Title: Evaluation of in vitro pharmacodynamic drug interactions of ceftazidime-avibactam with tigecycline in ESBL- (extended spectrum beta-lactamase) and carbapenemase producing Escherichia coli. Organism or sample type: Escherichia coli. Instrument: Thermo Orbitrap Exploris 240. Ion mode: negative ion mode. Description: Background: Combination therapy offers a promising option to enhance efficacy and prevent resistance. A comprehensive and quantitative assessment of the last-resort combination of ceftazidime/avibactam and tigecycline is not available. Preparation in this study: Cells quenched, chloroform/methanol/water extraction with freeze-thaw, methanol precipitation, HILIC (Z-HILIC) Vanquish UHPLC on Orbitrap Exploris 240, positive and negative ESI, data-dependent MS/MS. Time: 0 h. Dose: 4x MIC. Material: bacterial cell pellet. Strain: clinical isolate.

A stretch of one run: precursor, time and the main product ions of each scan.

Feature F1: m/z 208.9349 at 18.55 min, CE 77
56.7758(100)
55.1649(100)
111.1676(89)

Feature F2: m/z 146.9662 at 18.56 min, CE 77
61.9885(100)
49.6032(4)
139.3100(4)
113.3720(3)
132.9476(3)
48.4938(3)

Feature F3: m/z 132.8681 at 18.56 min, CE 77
132.8681(100)
115.0039(14)
71.0143(13)
69.9746(8)

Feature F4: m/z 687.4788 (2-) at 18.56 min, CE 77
255.2327(100)
253.2179(65)
281.2485(60)
152.9957(40)
486.2431(31)
680.3873(30)
647.5949(29)
290.3560(25)

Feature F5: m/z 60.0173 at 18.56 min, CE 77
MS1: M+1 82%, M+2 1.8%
60.0173(100)
59.9855(1)

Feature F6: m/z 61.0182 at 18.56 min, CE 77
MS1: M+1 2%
61.0182(100)
60.9931(1)

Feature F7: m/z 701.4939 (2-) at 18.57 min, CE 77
255.2333(100)
281.2490(88)
253.2173(25)
633.9186(25)
152.9968(25)
232.4029(23)
188.1839(22)
333.7954(22)
1209.0968(21)
601.4369(21)
592.2855(20)
683.6721(20)

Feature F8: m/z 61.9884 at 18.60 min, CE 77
61.9885(100)
45.9935(6)

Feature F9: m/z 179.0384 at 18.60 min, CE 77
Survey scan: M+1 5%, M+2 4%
48.5061(100)
99.3832(96)
45.8035(95)
84.5774(91)
61.9316(84)

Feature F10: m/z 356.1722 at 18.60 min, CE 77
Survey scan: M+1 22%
314.9530(100)
93.2428(95)
74.9849(83)
126.2549(80)
104.3740(78)

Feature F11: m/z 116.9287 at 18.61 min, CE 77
116.9288(100)
99.9260(31)
73.0295(1)
67.0996(1)

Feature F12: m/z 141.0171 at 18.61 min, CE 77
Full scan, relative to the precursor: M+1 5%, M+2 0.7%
59.0139(100)

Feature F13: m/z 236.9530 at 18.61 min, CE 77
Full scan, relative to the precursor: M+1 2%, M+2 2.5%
116.9288(100)
99.9261(36)
162.9176(4)
100.9337(4)

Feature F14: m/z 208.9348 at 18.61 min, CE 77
165.2934(100)
88.8187(95)
53.5538(93)
68.6402(91)
114.4958(91)
110.9103(90)
183.9845(89)
69.2761(86)
53.5058(85)

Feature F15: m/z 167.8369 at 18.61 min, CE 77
132.8680(100)
167.8364(14)
76.6100(8)
92.3122(8)
40.4538(8)
158.0302(8)
65.4249(7)
56.6326(6)

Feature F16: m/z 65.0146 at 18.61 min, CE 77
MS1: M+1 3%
65.0146(100)
53.6890(2)

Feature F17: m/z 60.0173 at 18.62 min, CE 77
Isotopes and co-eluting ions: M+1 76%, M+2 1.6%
60.0173(100)
59.9854(1)

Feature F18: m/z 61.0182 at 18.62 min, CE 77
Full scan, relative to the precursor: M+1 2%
61.0182(100)
60.9934(1)

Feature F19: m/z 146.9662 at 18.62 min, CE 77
61.9885(100)
122.4702(4)
77.1533(4)

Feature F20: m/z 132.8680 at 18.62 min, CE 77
132.8679(100)
115.0040(13)
71.0138(8)
105.9229(7)

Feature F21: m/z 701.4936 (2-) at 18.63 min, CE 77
281.2495(100)
255.2325(65)
152.9959(27)
282.2509(21)
778.2988(18)
581.6453(17)
335.2094(17)
173.6520(16)
157.4698(15)

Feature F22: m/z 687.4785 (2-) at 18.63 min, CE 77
255.2324(100)
253.2176(72)
281.2494(49)
963.4333(26)
391.2205(21)
398.1989(20)
554.8514(19)
558.8708(19)
395.7021(19)
153.5536(18)
161.1502(17)

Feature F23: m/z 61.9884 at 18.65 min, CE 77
61.9885(100)
45.9935(7)

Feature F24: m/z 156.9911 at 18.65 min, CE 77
59.0141(100)
72.1294(18)
78.8056(17)
43.6639(17)
44.1813(16)

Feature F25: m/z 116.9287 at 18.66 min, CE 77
116.9287(100)
99.9259(31)
73.0295(2)
100.9692(1)

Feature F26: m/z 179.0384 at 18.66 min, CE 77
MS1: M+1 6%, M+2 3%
90.8638(100)
58.7456(84)
75.2110(79)
41.1539(78)
81.2947(75)
81.3588(74)

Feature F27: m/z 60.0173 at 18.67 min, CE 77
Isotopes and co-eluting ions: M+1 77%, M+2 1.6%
60.0173(100)

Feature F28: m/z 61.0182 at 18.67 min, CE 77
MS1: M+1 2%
61.0182(100)
60.9933(1)

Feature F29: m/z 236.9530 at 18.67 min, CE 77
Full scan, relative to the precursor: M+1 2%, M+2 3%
116.9288(100)
99.9260(28)
100.9341(4)

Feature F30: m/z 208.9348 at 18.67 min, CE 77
94.7074(100)
157.6578(94)

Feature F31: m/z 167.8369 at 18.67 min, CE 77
132.8680(100)
167.8365(8)
44.4918(8)
48.9539(7)
163.7426(7)
87.2454(7)

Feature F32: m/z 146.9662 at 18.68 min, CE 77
61.9885(100)
84.3698(4)
55.2463(4)
51.7455(3)

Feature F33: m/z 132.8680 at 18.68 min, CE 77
132.8684(100)
115.0037(15)
65.0147(9)
43.9222(8)

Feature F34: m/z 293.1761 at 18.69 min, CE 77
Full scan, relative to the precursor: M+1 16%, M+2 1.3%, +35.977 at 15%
221.1548(100)
236.1057(57)
220.1472(56)
192.1156(7)
71.0143(6)
96.9604(5)
220.1216(5)
236.1337(4)

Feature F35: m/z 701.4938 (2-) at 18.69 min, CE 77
281.2494(100)
255.2335(79)
253.2186(25)
152.9969(17)
331.2614(14)
282.2506(13)
1053.6991(13)
229.8904(12)
1234.5808(12)
298.3848(12)

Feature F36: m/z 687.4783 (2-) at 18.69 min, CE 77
255.2330(100)
253.2173(91)
281.2495(57)
716.6319(24)
274.0659(21)
258.6255(21)
1016.8527(19)
888.9127(19)
248.8418(18)
533.8940(17)

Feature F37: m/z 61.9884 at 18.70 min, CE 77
61.9885(100)
45.9935(7)

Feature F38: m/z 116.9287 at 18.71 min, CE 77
116.9288(100)
99.9260(38)
56.8401(1)
57.5326(1)
55.7237(1)
69.6570(1)
105.4297(1)
59.2957(1)
60.7643(1)
57.5287(1)

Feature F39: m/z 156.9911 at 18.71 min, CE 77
59.0138(100)
73.9273(19)

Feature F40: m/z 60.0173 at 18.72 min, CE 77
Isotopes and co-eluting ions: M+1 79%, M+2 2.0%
60.0173(100)
59.9855(1)

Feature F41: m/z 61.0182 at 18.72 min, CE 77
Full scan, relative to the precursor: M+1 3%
61.0182(100)
60.9933(1)

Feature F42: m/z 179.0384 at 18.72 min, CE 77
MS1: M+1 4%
48.5206(100)
67.8735(99)
56.6976(98)
60.6089(98)
95.8182(94)
69.7758(91)
77.9829(90)
58.2156(87)
144.8261(86)
165.5014(85)

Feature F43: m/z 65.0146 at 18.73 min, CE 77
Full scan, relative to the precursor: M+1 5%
65.0146(100)
50.4313(1)

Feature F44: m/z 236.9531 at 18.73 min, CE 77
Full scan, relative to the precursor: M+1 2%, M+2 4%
116.9287(100)
99.9259(32)
100.9338(5)
162.9165(3)
76.9701(3)

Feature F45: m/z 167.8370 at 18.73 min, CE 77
132.8680(100)
167.8364(8)
53.9056(7)
46.3625(7)
53.3484(6)
44.6191(6)
88.3385(6)
73.7582(6)
158.2176(6)

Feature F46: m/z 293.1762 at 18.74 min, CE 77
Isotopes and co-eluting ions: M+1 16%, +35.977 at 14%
221.1549(100)
220.1470(58)
236.1056(57)
96.9603(6)
293.1787(6)
71.0140(5)
192.1149(4)

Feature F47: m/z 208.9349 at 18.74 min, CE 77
163.2424(100)
50.0481(91)
84.7221(91)
65.3671(91)
141.6374(89)
102.5001(84)
129.4174(83)

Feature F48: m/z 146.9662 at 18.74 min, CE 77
61.9885(100)
45.9935(4)
141.6138(4)
44.5676(4)
121.9403(4)

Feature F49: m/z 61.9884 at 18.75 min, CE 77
61.9885(100)
45.9935(7)

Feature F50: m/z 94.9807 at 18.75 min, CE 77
76.9702(100)
94.9806(38)

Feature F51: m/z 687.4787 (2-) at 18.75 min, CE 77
255.2327(100)
253.2176(70)
281.2495(44)
152.9958(39)
223.1677(18)
1238.1218(18)
621.4761(18)
